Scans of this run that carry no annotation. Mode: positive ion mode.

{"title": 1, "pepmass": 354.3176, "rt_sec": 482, "Mz": [75.025, 81.068, 83.091, 87.029, 93.038, 95.017, 101.042, 131.094, 133.079, 135.088, 203.872, 296.284, 313.297, 314.292, 331.304, 332.299, 333.271, 333.305, 339.239, 345.814, 349.306, 354.316], "height": [29, 9, 9, 8, 11, 14, 8, 13, 9, 8, 8, 18, 17, 14, 100, 10, 10, 12, 9, 9, 21, 86]}

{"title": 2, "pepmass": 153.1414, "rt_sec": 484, "Mz": [152.082, 153.138], "height": [7, 100]}

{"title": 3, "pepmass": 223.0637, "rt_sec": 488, "Mz": [139.104, 149.133, 153.957, 153.979, 155.978, 160.031, 177.960, 178.127, 180.987, 189.026, 200.974, 205.201, 206.134, 207.042, 209.016, 210.008, 211.025, 212.975, 214.985, 223.066], "height": [23, 24, 16, 16, 45, 19, 87, 22, 13, 21, 92, 19, 20, 24, 51, 18, 28, 20, 14, 100]}

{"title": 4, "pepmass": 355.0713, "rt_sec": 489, "Mz": [79.022, 91.047, 99.059, 111.066, 117.070, 133.106, 147.086, 149.127, 175.134, 230.142, 233.152, 285.008, 313.294, 314.296, 331.305, 332.311, 333.296, 338.338, 349.302, 353.066, 353.156, 353.302], "height": [7, 8, 7, 16, 12, 7, 23, 9, 8, 8, 8, 15, 27, 8, 100, 13, 17, 8, 11, 9, 8, 9]}

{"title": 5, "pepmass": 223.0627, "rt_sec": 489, "Mz": [132.956, 137.966, 144.068, 144.093, 149.135, 149.966, 155.973, 156.983, 159.943, 160.923, 164.987, 182.964, 191.004, 192.000, 200.971, 201.975, 207.036, 209.012, 223.064], "height": [17, 14, 15, 16, 32, 14, 14, 10, 18, 13, 23, 19, 14, 31, 71, 12, 18, 25, 100]}

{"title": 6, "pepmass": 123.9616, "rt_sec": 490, "Mz": [105.953, 110.946, 123.964], "height": [2, 3, 100]}

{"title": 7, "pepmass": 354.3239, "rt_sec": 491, "Mz": [93.033, 95.017, 101.050, 111.056, 117.073, 118.076, 135.086, 173.092, 195.117, 245.235, 277.212, 308.873, 313.287, 313.993, 314.315, 329.296, 331.305, 332.313, 333.303, 349.272, 349.308], "height": [9, 10, 5, 5, 4, 5, 7, 5, 4, 5, 6, 5, 19, 4, 5, 4, 100, 13, 4, 6, 24]}

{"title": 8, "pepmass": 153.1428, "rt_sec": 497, "Mz": [97.065, 125.108, 136.087, 145.989], "height": [100, 66, 81, 100]}

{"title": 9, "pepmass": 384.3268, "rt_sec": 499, "Mz": [87.042, 97.063, 109.098, 135.114, 137.132, 145.041, 214.031, 243.085, 248.254, 249.980, 250.999, 254.258, 268.254, 322.322, 338.318, 338.343, 338.398, 339.344, 382.333, 382.404, 384.331], "height": [3, 3, 4, 3, 3, 3, 5, 4, 4, 2, 2, 3, 3, 4, 5, 18, 4, 12, 5, 2, 100]}

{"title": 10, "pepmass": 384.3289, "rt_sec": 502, "Mz": [79.053, 87.041, 127.894, 139.077, 147.040, 177.164, 181.947, 194.193, 196.098, 204.136, 212.202, 227.285, 240.227, 264.134, 282.137, 289.125, 321.316, 338.340, 341.196, 356.126, 382.411, 384.333], "height": [5, 5, 4, 5, 6, 5, 4, 7, 8, 8, 5, 8, 7, 4, 4, 5, 5, 24, 7, 8, 4, 100]}

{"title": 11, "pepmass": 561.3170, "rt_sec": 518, "Mz": [124.088, 165.930, 200.084, 201.126, 203.110, 221.144, 223.906, 233.177, 247.046, 282.282, 307.084, 310.308, 311.316, 324.187, 327.334, 374.185, 385.275, 397.017, 399.235, 558.183, 559.305, 559.382], "height": [31, 9, 10, 9, 11, 9, 10, 13, 9, 18, 9, 44, 9, 11, 25, 13, 9, 9, 11, 12, 15, 100]}

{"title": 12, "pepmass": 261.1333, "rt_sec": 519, "Mz": [84.043, 109.065, 167.068, 203.061, 208.888, 218.870, 223.802, 225.147, 261.131], "height": [10, 11, 8, 5, 12, 9, 16, 8, 100]}

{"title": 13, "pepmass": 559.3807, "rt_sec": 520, "Mz": [87.045, 117.092, 125.087, 138.053, 159.109, 177.112, 255.123, 272.990, 284.109, 285.132, 419.230, 442.302, 515.315, 534.463, 542.297, 556.290, 556.433, 556.578, 557.410, 557.474, 557.582, 559.379], "height": [17, 10, 10, 9, 8, 8, 9, 8, 13, 10, 10, 10, 12, 9, 10, 9, 13, 20, 19, 11, 19, 100]}

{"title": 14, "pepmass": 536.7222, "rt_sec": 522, "Mz": [76.078, 117.089, 129.064, 176.086, 198.911, 204.166, 223.071, 233.173, 240.105, 256.264, 281.294, 282.280, 283.294, 284.290, 299.300, 319.226, 355.071, 371.229, 372.097, 419.265, 422.203, 519.521], "height": [9, 23, 9, 9, 11, 12, 20, 12, 11, 13, 27, 100, 14, 12, 24, 11, 9, 9, 9, 9, 10, 13]}

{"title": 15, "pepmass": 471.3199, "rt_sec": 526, "Mz": [87.044, 90.977, 173.090, 179.140, 185.154, 227.257, 241.047, 247.943, 274.093, 299.263, 335.211, 368.337, 469.028, 469.310, 469.346, 469.406], "height": [63, 40, 48, 63, 40, 47, 67, 33, 33, 48, 37, 53, 38, 80, 43, 100]}

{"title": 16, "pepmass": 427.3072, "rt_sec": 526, "Mz": [90.980, 122.033, 122.069, 123.115, 151.033, 174.127, 188.103, 198.989, 206.150, 220.864, 239.241, 251.205, 276.849, 291.020, 311.037, 362.062, 408.372, 412.303, 413.195, 425.283, 425.328, 427.303], "height": [5, 6, 4, 4, 4, 4, 5, 6, 5, 4, 4, 4, 4, 4, 4, 4, 4, 4, 4, 5, 10, 100]}

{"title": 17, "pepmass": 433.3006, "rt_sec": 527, "Mz": [98.984, 116.995, 197.013, 433.301], "height": [100, 12, 7, 28]}

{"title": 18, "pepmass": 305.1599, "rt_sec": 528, "Mz": [85.093, 115.071, 131.053, 149.134, 151.073, 188.150, 225.158, 244.179, 272.866, 303.104, 305.158], "height": [10, 6, 7, 7, 7, 9, 16, 15, 12, 11, 100]}

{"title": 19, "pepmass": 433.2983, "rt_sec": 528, "Mz": [98.984, 116.995, 194.996, 197.010, 213.006, 229.000, 267.168, 433.297], "height": [100, 11, 4, 5, 9, 9, 5, 34]}

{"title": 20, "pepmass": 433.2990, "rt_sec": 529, "Mz": [98.984, 116.994, 179.001, 180.980, 194.995, 197.010, 198.009, 198.988, 210.986, 213.006, 214.988, 229.004, 230.002, 232.996, 247.013, 267.086, 267.173, 281.106, 283.082, 433.299], "height": [100, 13, 9, 6, 8, 16, 5, 6, 5, 23, 9, 12, 5, 5, 9, 6, 9, 7, 5, 76]}

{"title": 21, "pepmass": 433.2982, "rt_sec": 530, "Mz": [98.984, 116.994, 179.002, 180.981, 194.995, 196.975, 197.011, 198.989, 210.988, 213.007, 214.988, 229.001, 433.298], "height": [100, 10, 4, 4, 8, 5, 16, 5, 4, 14, 6, 9, 70]}

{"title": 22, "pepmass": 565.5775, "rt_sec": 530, "Mz": [81.069, 98.981, 229.190, 237.219, 258.155, 266.816, 279.824, 281.292, 282.280, 283.288, 284.286, 299.302, 300.322, 309.333, 310.310, 311.309, 327.348, 328.351, 396.239, 537.291, 563.089, 563.364], "height": [5, 5, 6, 6, 5, 6, 8, 7, 60, 12, 7, 32, 8, 10, 100, 15, 12, 11, 6, 5, 7, 15]}

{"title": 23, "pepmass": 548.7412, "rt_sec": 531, "Mz": [81.077, 108.085, 115.073, 117.089, 146.104, 152.035, 175.131, 190.900, 211.092, 233.172, 268.266, 282.274, 291.223, 292.211, 297.275, 298.350, 309.276, 367.703, 452.768, 516.479, 531.332, 545.361], "height": [63, 63, 43, 70, 60, 43, 94, 81, 41, 100, 41, 75, 54, 51, 65, 78, 43, 75, 46, 43, 65, 44]}

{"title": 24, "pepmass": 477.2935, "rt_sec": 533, "Mz": [89.121, 98.984, 116.994, 124.084, 138.911, 191.902, 237.118, 254.047, 263.152, 267.170, 283.265, 309.099, 310.092, 365.173, 366.163, 392.162, 421.233, 435.354, 435.387, 461.070, 469.307, 474.307], "height": [8, 100, 17, 10, 8, 8, 10, 9, 8, 26, 7, 18, 8, 26, 8, 9, 14, 17, 11, 8, 10, 13]}

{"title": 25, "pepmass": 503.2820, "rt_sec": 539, "Mz": [85.101, 87.045, 110.106, 111.118, 121.968, 131.086, 168.080, 177.089, 182.057, 195.059, 196.930, 236.126, 317.201, 336.215, 354.238, 359.264, 386.320, 399.234, 405.867, 501.340, 501.456, 503.280], "height": [10, 8, 6, 6, 8, 5, 8, 6, 6, 7, 9, 6, 7, 5, 7, 6, 8, 12, 6, 13, 6, 100]}

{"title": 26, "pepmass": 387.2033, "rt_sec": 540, "Mz": [80.947, 83.077, 143.080, 149.021, 167.055, 176.153, 181.057, 181.128, 213.090, 244.139, 248.134, 264.267, 279.199, 283.153, 299.051, 319.188, 324.350, 325.233, 341.203, 344.199, 384.277, 385.260], "height": [34, 24, 23, 20, 24, 32, 20, 28, 25, 20, 30, 19, 28, 26, 25, 42, 35, 40, 62, 26, 43, 100]}

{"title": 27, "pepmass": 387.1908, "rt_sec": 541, "Mz": [121.104, 128.107, 131.084, 135.075, 193.103, 197.058, 225.111, 274.958, 295.183, 308.238, 339.347, 341.194, 345.154, 352.239, 368.317, 385.215, 385.264, 385.290, 385.338], "height": [27, 17, 28, 27, 21, 25, 25, 26, 41, 22, 57, 78, 21, 41, 48, 69, 98, 100, 32]}

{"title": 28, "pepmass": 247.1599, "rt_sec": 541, "Mz": [81.069, 83.059, 107.965, 115.053, 124.087, 125.091, 126.102, 148.086, 162.913, 171.103, 185.086], "height": [6, 6, 11, 4, 100, 11, 4, 5, 7, 5, 8]}

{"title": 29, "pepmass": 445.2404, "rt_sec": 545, "Mz": [147.996, 181.954, 233.146, 280.038, 282.819, 294.991, 296.135, 299.249, 305.961, 311.218, 331.238, 341.191, 342.290, 360.760, 378.027, 399.226, 400.356, 423.720, 441.300, 443.298, 443.339, 445.240], "height": [7, 7, 5, 6, 4, 4, 4, 6, 7, 4, 5, 6, 4, 5, 4, 13, 4, 7, 4, 15, 36, 100]}

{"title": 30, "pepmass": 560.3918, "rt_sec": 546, "Mz": [123.117, 236.185, 281.301, 282.282, 309.319, 310.310, 452.480, 515.331, 540.368, 556.585, 557.425, 557.586, 558.380, 558.457], "height": [4, 5, 6, 68, 10, 100, 4, 5, 4, 4, 5, 7, 5, 4]}

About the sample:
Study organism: Homo sapiens
Acquired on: maXis
Preparation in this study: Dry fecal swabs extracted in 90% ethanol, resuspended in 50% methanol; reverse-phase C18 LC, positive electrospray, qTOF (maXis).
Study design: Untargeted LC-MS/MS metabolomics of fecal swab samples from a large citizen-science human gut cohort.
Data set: AmericanGut3K dataset
Keywords: Fecal
